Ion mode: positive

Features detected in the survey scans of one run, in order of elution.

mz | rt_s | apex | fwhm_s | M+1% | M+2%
519.008 | 63 | 5.9e0 | 4 | - | -
189.036 | 64 | 1.2e1 | 2 | - | -
398.049 | 64 | 1.0e1 | 6 | - | -
109.031 | 64 | 8.1e0 | 4 | - | -
265.010 | 64 | 1.4e1 | 4 | - | -
890.060 | 64 | 7.1e0 | 5 | - | -
319.975 | 64 | 4.1e0 | 4 | - | -
126.972 | 65 | 7.1e0 | 2 | - | -
159.946 | 65 | 1.0e1 | 3 | - | -
129.019 | 65 | 9.1e0 | 4 | - | -
382.341 | 65 | 5.1e0 | 4 | - | -
393.998 | 66 | 1.5e1 | 6 | - | -
530.069 | 66 | 1.0e1 | 6 | - | -
321.969 | 67 | 2.5e1 | 4 | - | -
348.071 | 67 | 2.4e1 | 7 | - | -
128.951 | 67 | 1.9e1 | 3 | - | -
157.016 | 68 | 2.1e1 | 6 | - | -
139.040 | 68 | 1.5e1 | 5 | - | -
219.023 | 68 | 7.1e0 | 5 | - | -
143.039 | 68 | 6.1e0 | 4 | - | -
489.199 | 68 | 7.8e0 | 3 | - | -
462.198 | 68 | 4.1e0 | 4 | - | -
281.061 | 69 | 7.1e0 | 4 | - | -
123.056 | 69 | 6.1e0 | 5 | - | -
721.071 | 69 | 5.1e0 | 4 | - | -
105.108 | 69 | 4.1e0 | 5 | - | -
119.090 | 69 | 4.1e0 | 3 | - | -
139.972 | 70 | 7.1e0 | 5 | - | -
640.048 | 70 | 3.0e0 | 4 | - | -
127.037 | 71 | 1.8e1 | 3 | - | -
261.042 | 71 | 9.4e0 | 4 | - | -
494.023 | 71 | 1.1e1 | 6 | - | -
114.974 | 71 | 9.1e0 | 3 | - | -
420.911 | 72 | 3.0e0 | 3 | - | -
130.971 | 73 | 2.1e1 | 5 | - | -
145.047 | 73 | 1.1e1 | 7 | - | -
152.065 | 73 | 6.1e0 | 4 | - | -
106.052 | 73 | 5.1e0 | 4 | - | -
143.967 | 74 | 1.5e1 | 5 | - | -
138.062 | 74 | 5.1e0 | 3 | - | -
201.014 | 74 | 3.0e0 | 3 | - | -
306.006 | 74 | 1.7e1 | 5 | - | -
259.957 | 74 | 1.2e1 | 4 | - | -
460.203 | 74 | 1.1e1 | 6 | - | -
189.042 | 74 | 8.1e0 | 3 | - | -
185.956 | 74 | 6.1e0 | 5 | - | -
159.968 | 75 | 6.6e0 | 4 | - | -
434.860 | 75 | 2.0e0 | 5 | - | -
143.034 | 75 | 7.4e0 | 5 | - | -
109.030 | 75 | 3.0e0 | 3 | - | -
114.940 | 75 | 2.0e0 | 5 | - | -
210.929 | 76 | 5.1e0 | 4 | - | -
217.947 | 76 | 5.1e0 | 4 | - | -
291.998 | 76 | 4.1e0 | 4 | - | -
193.930 | 77 | 1.2e1 | 5 | - | -
286.961 | 77 | 4.1e0 | 2 | - | -
386.023 | 78 | 1.3e1 | 3 | - | -
136.064 | 78 | 3.4e1 | 3 | - | -
147.082 | 78 | 1.6e1 | 5 | - | -
113.966 | 79 | 2.9e1 | 9 | - | -
101.024 | 79 | 9.1e0 | 7 | - | -
133.053 | 79 | 9.1e0 | 4 | - | -
124.037 | 80 | 2.2e1 | 2 | - | -
154.997 | 80 | 9.3e0 | 5 | - | -
202.952 | 80 | 6.6e0 | 8 | - | -
128.956 | 81 | 3.0e1 | 16 | - | -
148.065 | 81 | 1.8e1 | 4 | - | -
143.033 | 81 | 1.6e1 | 8 | - | -
261.059 | 81 | 1.6e1 | 6 | - | -
242.996 | 81 | 2.8e1 | 5 | - | -
139.963 | 81 | 6.1e0 | 8 | - | -
130.970 | 82 | 2.6e1 | 8 | - | -
129.016 | 82 | 5.1e0 | 4 | - | -
130.011 | 82 | 4.1e0 | 4 | - | -
115.960 | 82 | 3.8e0 | 3 | - | -
212.953 | 82 | 7.1e0 | 5 | - | -
429.971 | 82 | 3.0e0 | 4 | - | -
357.965 | 84 | 5.1e0 | 3 | - | -
207.048 | 84 | 4.1e0 | 3 | - | -
142.957 | 84 | 5.1e0 | 4 | - | -
118.084 | 85 | 4.1e0 | 6 | - | -
137.963 | 85 | 3.0e0 | 4 | - | -
104.055 | 86 | 2.6e1 | 4 | - | -
123.056 | 86 | 1.1e1 | 4 | - | -
128.951 | 86 | 2.2e1 | 3 | - | -
365.113 | 86 | 1.4e1 | 5 | - | -
141.015 | 89 | 3.4e1 | 4 | - | -
147.031 | 89 | 1.3e1 | 3 | - | -
170.023 | 89 | 1.1e1 | 4 | - | -
323.089 | 89 | 1.7e1 | 2 | - | -
175.027 | 89 | 1.6e1 | 5 | - | -
162.080 | 89 | 9.1e0 | 2 | - | -
145.051 | 89 | 5.1e0 | 4 | - | -
145.965 | 89 | 5.1e0 | 4 | - | -
117.928 | 90 | 4.1e0 | 4 | - | -
348.073 | 90 | 3.2e1 | 3 | - | -
102.093 | 90 | 8.1e0 | 3 | - | -
263.962 | 91 | 2.8e1 | 4 | - | -
215.018 | 91 | 1.8e1 | 3 | - | -
187.116 | 91 | 1.6e1 | 4 | - | -
344.948 | 91 | 6.1e0 | 3 | - | -
158.052 | 91 | 4.1e0 | 4 | - | -
143.957 | 91 | 1.7e1 | 4 | - | -
346.127 | 91 | 1.2e1 | 4 | - | -
382.034 | 91 | 1.0e1 | 4 | - | -
189.045 | 91 | 7.1e0 | 6 | - | -
306.994 | 92 | 4.1e0 | 3 | - | -
114.972 | 93 | 1.5e1 | 8 | - | -
187.979 | 93 | 5.1e0 | 4 | - | -
130.968 | 93 | 3.3e1 | 8 | - | -
343.927 | 95 | 3.0e0 | 3 | - | -
229.980 | 95 | 1.2e1 | 5 | - | -
148.060 | 95 | 1.1e1 | 6 | - | -
257.139 | 95 | 3.0e0 | 4 | - | -
113.966 | 96 | 3.4e1 | 8 | - | -
170.085 | 96 | 1.0e1 | 5 | - | -
115.040 | 96 | 6.1e0 | 4 | - | -
107.951 | 96 | 6.1e0 | 4 | - | -
215.964 | 97 | 7.5e0 | 6 | - | -
126.965 | 97 | 4.1e0 | 4 | - | -
211.966 | 97 | 1.8e1 | 5 | - | -
117.943 | 97 | 1.3e1 | 7 | - | -
210.957 | 97 | 3.0e0 | 6 | - | -
143.961 | 98 | 2.5e1 | 8 | - | -
104.111 | 98 | 1.0e1 | 5 | - | -
121.072 | 100 | 1.0e1 | 4 | - | -
385.081 | 100 | 1.0e1 | 5 | - | -
524.214 | 100 | 6.1e0 | 5 | - | -
129.033 | 100 | 5.1e0 | 7 | - | -
166.059 | 101 | 1.6e1 | 4 | - | -
348.544 | 101 | 2.0e0 | 5 | - | -
143.036 | 101 | 4.1e0 | 4 | - | -
182.082 | 102 | 1.2e1 | 4 | - | -
278.576 | 103 | 7.1e0 | 6 | - | -
102.061 | 103 | 4.1e0 | 5 | - | -
643.171 | 104 | 1.6e1 | 7 | - | -
323.083 | 104 | 1.4e1 | 4 | - | -
142.961 | 104 | 5.1e0 | 4 | - | -
149.954 | 104 | 5.1e0 | 3 | - | -
143.964 | 105 | 2.2e1 | 4 | - | -
297.084 | 105 | 5.1e0 | 2 | - | -
299.055 | 105 | 2.0e0 | 5 | - | -
202.951 | 105 | 6.0e0 | 4 | - | -
381.081 | 106 | 8.1e0 | 3 | - | -
195.909 | 106 | 4.7e0 | 4 | - | -
112.955 | 106 | 6.1e0 | 4 | - | -
514.131 | 107 | 2.0e1 | 6 | - | -
140.994 | 107 | 6.0e0 | 5 | - | -
348.069 | 108 | 9.1e0 | 4 | - | -
347.899 | 108 | 3.0e0 | 3 | - | -
343.114 | 108 | 3.0e0 | 5 | - | -
186.961 | 109 | 2.7e1 | 4 | - | -
143.958 | 109 | 1.8e1 | 10 | - | -
385.090 | 109 | 1.4e1 | 6 | - | -
128.954 | 109 | 3.6e1 | 20 | - | -
242.988 | 110 | 3.0e0 | 3 | - | -
111.017 | 110 | 1.1e1 | 3 | - | -
185.962 | 111 | 6.1e0 | 4 | - | -
276.012 | 111 | 5.1e0 | 4 | - | -
155.003 | 111 | 1.4e1 | 3 | - | -
112.964 | 111 | 9.5e0 | 5 | - | -
148.058 | 112 | 1.0e1 | 4 | - | -
298.572 | 113 | 3.5e1 | 3 | - | -
119.050 | 113 | 2.2e1 | 4 | - | -
242.567 | 113 | 1.3e1 | 4 | - | -
540.120 | 113 | 7.1e0 | 3 | - | -
276.012 | 113 | 5.1e0 | 4 | - | -
353.029 | 113 | 5.1e0 | 4 | - | -
538.131 | 113 | 3.6e1 | 5 | - | -
334.047 | 113 | 1.6e1 | 3 | - | -
217.957 | 114 | 3.6e1 | 3 | - | -
215.975 | 114 | 1.3e1 | 2 | - | -
309.093 | 114 | 9.1e0 | 5 | - | -
188.055 | 115 | 8.1e0 | 3 | - | -
173.965 | 115 | 4.1e0 | 3 | - | -
170.046 | 115 | 3.3e1 | 4 | - | -
112.972 | 115 | 5.1e0 | 6 | - | -
144.974 | 115 | 4.1e0 | 5 | - | -
111.017 | 117 | 1.5e1 | 6 | - | -
114.972 | 117 | 1.2e1 | 4 | - | -
101.016 | 117 | 7.4e0 | 4 | - | -
286.962 | 117 | 3.0e0 | 4 | - | -
446.975 | 118 | 4.4e0 | 3 | - | -
184.991 | 118 | 7.2e0 | 3 | - | -
129.951 | 118 | 3.0e0 | 3 | - | -
130.969 | 119 | 3.6e1 | 11 | - | -
100.509 | 119 | 6.1e0 | 2 | - | -
139.990 | 119 | 5.2e0 | 7 | - | -
143.961 | 120 | 1.3e1 | 7 | - | -
117.947 | 120 | 1.1e1 | 7 | - | -
155.008 | 120 | 7.7e0 | 5 | - | -
112.019 | 120 | 5.1e0 | 4 | - | -
171.159 | 122 | 3.0e0 | 2 | - | -
288.207 | 122 | 1.4e1 | 5 | - | -
133.109 | 123 | 3.3e1 | 3 | - | -
182.969 | 123 | 1.2e1 | 4 | - | -
322.074 | 123 | 9.1e0 | 4 | - | -
143.982 | 124 | 3.5e0 | 4 | - | -
137.048 | 124 | 1.1e1 | 4 | - | -
145.929 | 125 | 1.4e1 | 6 | - | -
